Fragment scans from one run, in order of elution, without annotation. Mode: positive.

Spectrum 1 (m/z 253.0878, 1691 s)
111.140/53
121.154/51
137.070/75
139.134/41
168.983/60
175.003/67
177.151/76
181.228/54
193.105/205
195.043/688
207.163/93
211.044/843
217.210/259
235.173/1000

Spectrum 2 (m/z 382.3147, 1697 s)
103.075/1000
118.893/31
175.118/445
319.178/47
322.357/85
324.297/55
325.206/33
337.311/308
338.209/26
341.256/69
346.306/33
347.248/43
364.339/370
365.367/120

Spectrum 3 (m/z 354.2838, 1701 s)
103.024/1000
175.025/666
266.960/40
309.100/34
336.184/117
337.198/338

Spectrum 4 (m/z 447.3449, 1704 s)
85.103/161
99.100/111
141.049/677
149.061/60
289.079/1000
307.143/435
384.262/71
387.237/39
389.269/63
402.309/48
411.359/37
428.838/37
429.444/203
431.123/719

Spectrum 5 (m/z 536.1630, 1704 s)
147.065/43
149.044/655
167.055/150
221.083/113
223.062/73
225.042/89
239.093/53
281.050/709
299.060/1000
326.964/73
341.017/78
344.975/344
359.027/130
415.035/150

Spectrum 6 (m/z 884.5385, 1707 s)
97.133/44
119.021/54
127.924/44
184.073/742
211.817/44
338.859/41
513.236/111
691.570/51
769.378/46
797.500/1000

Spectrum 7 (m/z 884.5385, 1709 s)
600.279/48
601.606/35
699.701/265
712.722/32
786.951/50
788.828/32
797.576/1000
810.664/30
825.682/42
826.679/35
848.721/93
852.628/73
866.621/411
867.727/44

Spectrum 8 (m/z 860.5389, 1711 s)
120.966/172
184.072/907
185.076/59
207.997/1000
226.126/63
363.004/56
441.179/60
606.208/59
653.549/180
675.525/335
677.470/290
708.476/55
773.505/366
792.284/57

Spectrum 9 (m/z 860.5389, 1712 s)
207.971/88
653.634/150
657.738/99
675.627/1000
701.683/51
719.646/100
762.655/105
773.561/595
801.642/228
802.606/59
817.386/54
824.515/177
842.699/804
843.716/192

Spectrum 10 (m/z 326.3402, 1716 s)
325.321/6
325.983/31
326.173/7
326.204/9
326.241/8
326.259/7
326.297/17
326.340/1000

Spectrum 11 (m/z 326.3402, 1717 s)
163.209/81
175.029/106
183.211/57
240.792/39
251.018/1000
266.275/105
267.301/51
281.285/177
284.239/136
285.074/76
290.251/59
291.359/51
308.326/501
309.201/253

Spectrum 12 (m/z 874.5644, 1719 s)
184.000/130
662.670/70
689.656/1000
718.504/64
787.475/220
814.636/84
815.690/187
820.636/72
824.604/134
838.626/100
842.763/125
856.081/132
856.736/451
874.575/119

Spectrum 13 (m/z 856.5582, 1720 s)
184.050/108
572.320/50
649.558/25
671.605/347
715.670/35
728.592/45
751.580/28
769.539/1000
770.643/51
797.580/27
820.578/135
824.656/40
838.579/961
839.397/71

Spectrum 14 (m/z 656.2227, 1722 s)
207.064/51
223.039/165
297.105/51
355.029/378
371.075/1000
389.289/57
445.113/331
450.216/62
471.390/81
593.170/285
611.536/100
638.461/288
639.527/72
640.180/61

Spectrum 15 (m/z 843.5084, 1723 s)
184.072/1000
215.214/54
219.174/226
378.927/55
385.266/82
402.472/59
484.662/56
516.831/54
618.312/49
682.229/59
706.695/60
713.522/48
714.956/55
843.511/160

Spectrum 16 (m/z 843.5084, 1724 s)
219.205/199
361.384/161
385.333/106
506.373/145
656.676/78
657.548/186
658.662/759
671.637/224
702.633/208
756.545/224
783.594/100
785.554/134
807.833/146
825.608/1000

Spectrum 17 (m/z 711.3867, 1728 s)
364.267/80
526.573/125
570.626/127
587.708/71
613.669/308
648.701/129
651.609/81
652.803/208
653.488/1000
659.956/64
665.566/86
666.648/222
692.791/107
693.596/422

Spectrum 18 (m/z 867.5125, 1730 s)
385.362/1000
482.337/109
483.278/193
505.238/105
506.265/310
507.341/187
682.755/532
695.631/303
769.627/134
780.499/90
808.651/91
831.599/106
832.541/125
849.572/946

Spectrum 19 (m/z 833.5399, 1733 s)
355.079/116
356.103/76
592.265/862
593.147/35
648.334/1000
649.604/107
703.678/107
704.504/272
736.714/41
746.614/79
747.553/288
773.603/36
774.594/48
815.603/148

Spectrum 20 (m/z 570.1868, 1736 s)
371.230/98
373.111/299
385.376/53
465.410/51
505.007/36
507.475/90
512.453/29
520.083/78
521.149/1000
525.547/52
534.589/38
551.417/32
552.392/138
553.490/155

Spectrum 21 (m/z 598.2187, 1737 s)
357.020/31
371.033/114
372.079/84
373.039/295
505.085/73
520.276/77
521.119/1000
521.827/42
535.429/21

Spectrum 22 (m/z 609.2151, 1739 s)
463.337/150
479.523/221
534.616/137
545.516/427
546.475/346
549.342/210
551.527/349
553.403/197
563.578/555
564.464/329
573.574/199
590.963/772
591.626/1000
592.589/477

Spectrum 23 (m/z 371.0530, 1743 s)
116.968/147
118.983/22
159.014/27
161.030/20
192.896/22
195.035/1000
268.949/80
285.008/96
310.995/91
329.006/113
353.042/40
355.068/111
371.053/57

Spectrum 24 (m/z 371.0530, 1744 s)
129.021/43
147.000/44
195.020/50
241.106/59
259.179/169
294.989/27
311.190/60
329.028/237
353.168/59
355.111/1000
356.094/28

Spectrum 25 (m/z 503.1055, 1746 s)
147.065/71
149.044/1000
167.055/239
221.083/192
239.094/96
281.050/551
299.060/780
326.964/127
341.016/116
344.975/477
359.027/176
399.002/21
415.035/267

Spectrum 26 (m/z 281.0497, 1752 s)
123.092/87
164.971/44
179.117/75
189.149/46
203.088/40
207.072/47
221.124/200
223.130/78
235.233/140
239.150/58
245.134/189
245.998/40
263.148/1000
264.135/78

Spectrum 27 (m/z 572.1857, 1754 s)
373.141/167
374.184/112
375.090/115
442.387/61
451.434/63
467.390/48
509.443/176
512.344/62
523.065/1000
527.460/103
553.583/99
554.500/218
555.379/218
563.892/89

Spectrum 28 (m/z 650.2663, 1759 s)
184.041/199
465.502/161
519.253/161
552.473/205
587.619/169
590.646/172
592.562/156
594.507/190
605.507/934
606.197/120
614.724/145
631.755/353
632.500/1000
633.351/377

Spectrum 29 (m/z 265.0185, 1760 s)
125.141/78
149.078/107
151.178/56
179.176/42
205.087/74
206.019/45
219.164/47
221.118/87
223.156/106
229.255/133
237.226/72
246.273/48
247.177/1000
248.062/51

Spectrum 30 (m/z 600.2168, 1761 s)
371.118/29
372.206/55
373.084/149
374.088/111
375.078/196
449.313/35
507.088/78
521.239/37
522.183/104
523.168/1000
537.436/53
555.468/38
582.595/43
583.494/89

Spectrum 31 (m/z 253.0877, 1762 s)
123.059/45
141.147/38
151.108/38
153.137/56
169.030/36
177.093/102
189.121/67
193.062/132
194.986/878
197.111/66
207.190/114
210.980/834
217.155/231
235.115/1000

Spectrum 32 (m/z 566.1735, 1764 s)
184.121/164
223.200/61
281.030/121
297.124/59
299.020/108
372.091/109
425.379/45
468.398/48
503.505/125
519.904/52
521.179/670
547.729/98
548.503/1000
549.323/76

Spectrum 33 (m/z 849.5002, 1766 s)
293.142/106
311.240/150
383.323/71
385.244/1000
387.376/77
465.278/98
603.530/73
664.624/57
695.628/136
757.589/105
762.543/79
775.633/137
793.673/63
831.568/576

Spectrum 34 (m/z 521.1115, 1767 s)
207.019/75
223.010/377
281.013/948
282.041/180
283.003/364
297.051/271
298.981/274
366.417/159
461.406/68
475.317/125
502.480/429
503.311/595
504.297/108
505.101/1000

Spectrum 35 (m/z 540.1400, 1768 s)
283.122/77
284.211/49
297.110/51
327.143/61
340.380/70
459.433/137
477.391/352
479.400/54
482.405/79
495.432/435
507.091/220
521.527/157
522.590/665
523.332/1000

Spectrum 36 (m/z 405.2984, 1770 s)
85.063/337
99.106/473
113.071/231
127.021/260
141.038/553
148.943/320
247.076/1000
261.167/449
265.088/330
275.084/534
279.117/132
289.039/543
307.189/134
387.239/343

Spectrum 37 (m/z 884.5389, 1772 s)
465.290/43
663.611/49
681.459/84
697.731/48
699.703/507
743.914/60
756.863/40
768.238/40
797.646/1000
825.523/59
848.648/109
852.795/74
866.702/460
867.792/93

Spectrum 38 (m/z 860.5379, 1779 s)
91.054/48
92.925/54
104.104/42
106.971/39
120.965/85
184.072/1000
185.076/51
207.997/628
267.918/48
290.235/40
653.553/66
675.526/174
677.472/92
773.500/238

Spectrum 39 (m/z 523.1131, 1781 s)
223.048/211
224.985/145
281.032/400
282.024/167
282.990/357
299.089/221
301.024/138
459.314/256
460.371/190
477.384/181
487.349/148
504.459/723
505.294/1000
506.400/139

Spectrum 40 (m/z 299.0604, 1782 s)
95.086/768
103.976/605
111.044/1000
114.002/585
126.101/631
155.958/565
181.813/614
187.109/575
189.795/675
199.069/656
211.058/630
257.968/589
271.075/939
281.188/955

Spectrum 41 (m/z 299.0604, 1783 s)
169.132/82
199.011/132
211.197/104
239.172/387
240.993/110
243.003/72
253.316/215
254.198/104
257.155/202
263.264/104
267.129/174
281.130/1000
282.229/229
283.064/363

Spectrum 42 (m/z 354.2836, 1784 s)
103.046/1000
175.054/762
266.978/25
309.250/28
336.399/83
337.245/347

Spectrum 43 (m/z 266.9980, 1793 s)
122.987/95
151.113/101
155.072/94
169.075/125
193.085/80
203.041/81
207.075/94
209.055/166
211.071/292
225.220/96
231.209/285
239.194/96
249.112/1000
250.121/92

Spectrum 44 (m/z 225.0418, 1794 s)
83.046/39
123.160/45
137.088/53
149.161/64
165.137/108
167.209/40
179.208/119
183.118/247
189.141/185
197.237/86
207.116/1000
208.041/94
209.003/622
211.070/72

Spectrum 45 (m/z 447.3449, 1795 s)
85.072/250
99.103/179
141.078/800
148.972/81
289.108/1000
307.154/349
335.174/65
357.177/81
389.144/45
391.081/733
402.271/48
417.122/89
429.375/342
430.986/678

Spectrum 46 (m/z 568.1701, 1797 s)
239.076/162
283.089/40
341.360/46
463.254/40
465.312/44
477.415/38
487.432/46
505.373/1000
508.464/63
519.239/59
523.283/796
549.672/58
550.375/138
551.503/112

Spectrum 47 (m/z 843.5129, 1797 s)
120.966/139
184.072/1000
185.077/123
269.224/78
311.240/106
339.276/82
385.269/111
457.231/192
458.235/309
459.236/165
505.229/131
506.232/236
507.235/143
671.511/94

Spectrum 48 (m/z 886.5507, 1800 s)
342.368/38
485.231/757
509.221/1000
527.323/41
625.647/69
626.561/296
701.629/252
799.734/176
812.617/62
827.605/85
828.596/60
850.406/59
868.584/169
869.527/76

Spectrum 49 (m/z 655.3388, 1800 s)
117.009/149
245.092/93
353.186/135
354.189/205
355.192/177
384.200/105
385.203/91
391.105/106
392.109/193
393.110/157
447.167/165
448.171/461
449.173/494
655.339/1000

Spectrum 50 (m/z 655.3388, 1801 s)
353.253/37
354.271/52
355.251/68
371.238/39
384.287/41
385.265/34
391.118/114
392.111/243
393.182/190
447.180/392
448.180/1000
449.198/955
599.287/67
625.356/42

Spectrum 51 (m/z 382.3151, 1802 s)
103.034/1000
175.074/494
222.105/35
239.133/55
319.197/37
322.286/71
324.183/36
336.370/35
337.279/290
338.369/38
340.298/35
347.368/76
364.258/328
365.342/146

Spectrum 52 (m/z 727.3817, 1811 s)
607.729/106
611.634/41
629.564/667
645.325/34
653.438/100
654.395/473
664.545/46
667.532/63
668.808/211
669.491/1000
671.368/64
691.679/66
709.021/66
709.735/182

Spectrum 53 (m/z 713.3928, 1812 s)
435.263/143
496.538/152
569.455/136
583.575/207
615.500/426
626.410/158
639.499/141
653.345/154
654.535/314
655.536/878
668.622/166
669.486/221
681.567/165
695.515/1000

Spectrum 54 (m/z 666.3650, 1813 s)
215.142/31
223.051/40
271.204/75
279.113/87
335.175/97
433.152/53
453.120/87
509.183/407
565.245/124
621.308/1000

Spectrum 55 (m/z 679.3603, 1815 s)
419.348/139
494.384/200
549.392/131
563.598/128
604.900/178
605.570/269
606.424/418
616.731/120
619.609/268
621.315/203
634.695/198
660.857/274
661.543/1000
662.586/236

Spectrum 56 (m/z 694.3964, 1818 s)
366.354/106
509.504/399
551.552/290
606.883/95
613.635/99
621.478/1000
622.432/140
630.838/139
631.638/157
634.553/174
649.624/217
658.568/102
675.850/220
676.638/371

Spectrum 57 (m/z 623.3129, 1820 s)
147.116/68
148.120/37
239.046/23
244.997/65
295.108/32
296.112/27
321.028/28
377.090/58
378.094/55
433.152/301
434.156/482
435.158/132
566.249/21
623.314/1000

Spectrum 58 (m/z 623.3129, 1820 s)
295.143/45
296.146/45
321.061/53
352.234/72
377.154/112
378.149/101
433.265/674
434.219/1000
435.184/170
454.180/75
509.279/56
510.268/163
566.334/206
567.334/52

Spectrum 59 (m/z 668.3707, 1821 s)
279.114/32
280.117/34
335.176/37
336.178/51
337.182/36
434.158/30
454.122/35
455.129/39
509.185/33
510.186/152
511.189/251
567.252/87
622.310/123
623.314/1000

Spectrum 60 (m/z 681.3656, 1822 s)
262.285/203
496.573/141
500.570/320
501.524/161
583.530/67
607.388/75
617.477/76
618.648/65
621.402/388
622.389/1000
623.378/141
662.537/112
663.487/136
664.543/81

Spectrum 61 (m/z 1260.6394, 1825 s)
531.413/134
691.407/39
926.922/168
950.640/1000
1015.775/120
1031.829/50
1055.975/81
1217.131/82
1243.007/152

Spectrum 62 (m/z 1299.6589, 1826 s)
543.623/393
875.743/205
949.577/310
1043.867/386
1092.415/1000
1094.151/467
1155.620/268
1169.954/258
1239.881/318
1243.711/433
1245.301/520
1263.499/320
1270.576/302
1281.551/449

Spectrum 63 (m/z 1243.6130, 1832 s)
377.277/48
509.393/58
510.449/42
621.420/658
622.458/1000
623.413/785
624.210/65
669.444/42
910.519/54
1058.598/62
1099.430/36
1187.826/84
1212.244/43
1225.988/91

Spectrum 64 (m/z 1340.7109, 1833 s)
717.688/73
719.410/1000
720.429/779
832.701/80
882.520/178
1033.740/67
1055.584/110
1197.852/82
1252.812/71
1253.895/64
1281.813/68
1296.264/109
1298.665/81
1322.999/93

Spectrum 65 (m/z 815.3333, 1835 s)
116.968/349
184.072/664
185.076/32
195.035/1000
509.165/49
630.552/28

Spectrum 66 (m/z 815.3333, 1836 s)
183.976/122
194.982/1000
461.318/46
597.623/24
628.801/61
629.627/416
630.654/409
673.552/24
674.528/84
675.558/35
717.723/20
771.409/38
796.776/86
797.758/81

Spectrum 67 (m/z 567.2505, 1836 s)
215.142/162
216.145/169
223.051/254
224.054/216
271.205/156
272.208/196
273.211/175
280.117/185
281.119/146
378.093/180
379.095/155
455.127/299
511.189/591
567.251/1000

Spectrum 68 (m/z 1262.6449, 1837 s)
421.225/55
546.466/28
627.556/104
673.724/120
776.029/254
899.594/96
919.883/153
951.378/1000
952.463/542
1098.688/183
1202.463/147

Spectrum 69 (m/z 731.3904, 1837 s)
183.974/1000
184.874/87
481.316/177
546.552/200
615.499/135
621.330/137
633.608/585
643.388/109
646.416/158
671.473/140
675.392/91
685.721/145
712.727/141
713.537/559

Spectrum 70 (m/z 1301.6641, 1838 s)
606.497/510
638.191/561
650.194/348
689.272/232
695.579/237
787.565/216
808.125/425
994.836/556
1137.667/420
1143.700/596
1150.578/286
1259.577/700
1268.456/735
1283.627/1000

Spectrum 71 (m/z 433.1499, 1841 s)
215.144/67
223.038/67
244.997/102
279.101/184
321.001/251
322.918/21
335.188/24
377.136/1000

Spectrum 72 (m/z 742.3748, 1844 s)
95.906/27
165.812/25
184.072/495
237.739/25
241.848/25
308.881/27
369.181/137
394.444/25
543.189/285
599.250/898
643.153/25
655.313/1000
660.289/66
684.226/120

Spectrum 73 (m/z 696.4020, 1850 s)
305.249/133
311.346/129
392.414/132
511.447/313
598.550/104
621.336/1000
622.513/147
623.315/156
633.417/148
636.621/181
651.582/114
654.468/122
678.579/431
679.457/279

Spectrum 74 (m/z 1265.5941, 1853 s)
643.392/671
644.396/1000
645.362/711

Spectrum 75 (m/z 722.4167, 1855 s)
100.112/1000
101.115/306
184.072/123
622.310/21
623.315/51

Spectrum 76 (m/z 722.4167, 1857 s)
184.155/83
537.539/92
581.630/79
598.752/37
607.813/57
621.532/141
622.411/413
623.424/1000
624.608/93
659.756/44
662.334/70
664.806/41
704.492/333
705.477/200

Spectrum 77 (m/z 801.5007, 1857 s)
95.086/50
155.009/153
184.072/1000
185.076/86
269.224/51
293.225/98
311.235/159
337.272/490
385.273/152
573.460/93
643.284/105
647.506/50
727.466/61
801.496/291

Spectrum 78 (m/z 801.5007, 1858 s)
184.018/92
293.278/75
311.277/71
337.179/662
385.334/466
573.526/133
616.638/106
643.463/114
647.590/81
660.594/71
727.550/238
745.364/156
783.546/1000
784.445/82

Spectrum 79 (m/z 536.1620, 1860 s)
147.065/40
149.044/593
167.055/141
221.083/132
223.062/114
225.042/53
239.094/58
281.050/761
299.060/1000
326.964/65
341.016/88
344.975/286
359.027/159
415.035/352

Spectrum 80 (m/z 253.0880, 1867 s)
59.090/361
111.126/67
137.124/38
169.062/83
175.058/93
177.212/54
179.109/40
193.078/134
195.120/792
197.164/148
211.017/649
217.167/322
225.229/65
235.228/1000

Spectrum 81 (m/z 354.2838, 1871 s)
103.060/1000
175.091/765
309.225/31
337.247/339

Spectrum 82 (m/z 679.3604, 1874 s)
184.033/188
405.377/111
463.155/116
547.239/144
581.605/111
605.456/105
619.761/220
621.540/157
636.385/115
643.707/125
644.750/106
660.653/445
661.550/1000
662.495/550

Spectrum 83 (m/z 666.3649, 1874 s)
215.142/34
223.051/35
271.204/66
279.113/89
335.175/102
433.152/61
453.121/90
509.183/392
565.246/122
621.308/1000

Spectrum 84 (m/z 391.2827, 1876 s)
71.095/109
113.065/340
148.967/996
166.929/206
261.163/202
279.092/1000
373.320/71

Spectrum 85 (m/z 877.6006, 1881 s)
163.111/93
184.072/35
207.174/26
219.173/1000
336.190/619
346.175/29
364.185/254
396.212/39
442.235/21
470.226/68
498.293/83
554.356/92
660.397/39

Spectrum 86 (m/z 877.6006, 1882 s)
219.117/322
336.250/97
364.160/282
396.190/360
470.205/667
526.387/86
558.282/397
576.355/1000
614.389/106
632.296/466
660.542/82
688.425/253
720.498/69
772.540/130

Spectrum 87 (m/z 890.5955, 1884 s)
361.327/251
363.388/274
387.334/448
509.243/210
510.271/242
652.548/144
705.770/973
718.615/1000
724.640/209
771.711/261
785.750/135
803.695/313
872.648/493
873.701/142

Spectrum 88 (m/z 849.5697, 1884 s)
163.111/198
184.072/56
219.173/1000
336.190/504
346.174/26
364.185/284
396.211/48
442.233/35
470.227/133
498.294/103
554.356/61
576.266/36
660.397/52

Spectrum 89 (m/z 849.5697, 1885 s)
219.120/325
364.225/122
396.169/440
470.244/447
558.326/1000
576.309/873
614.381/606
632.299/612
688.404/354
720.492/215
775.765/76
776.570/543
831.846/209
832.633/476

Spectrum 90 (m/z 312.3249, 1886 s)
183.044/113
231.218/84
234.175/69
238.114/102
252.078/124
253.122/104
255.209/74
256.315/125
267.194/370
268.018/93
276.282/147
277.224/81
294.234/1000
295.161/377

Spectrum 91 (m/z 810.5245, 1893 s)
184.001/155
207.971/88
341.282/48
603.631/80
625.594/1000
669.620/172
712.680/67
723.660/91
750.798/47
751.633/158
791.857/45
792.623/333
793.625/120
810.535/111

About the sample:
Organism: Mus musculus
MS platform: LTQ Orbitrap Velos Pro
Time: 7 days
Method: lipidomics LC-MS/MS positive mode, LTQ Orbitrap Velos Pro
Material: lung
Study: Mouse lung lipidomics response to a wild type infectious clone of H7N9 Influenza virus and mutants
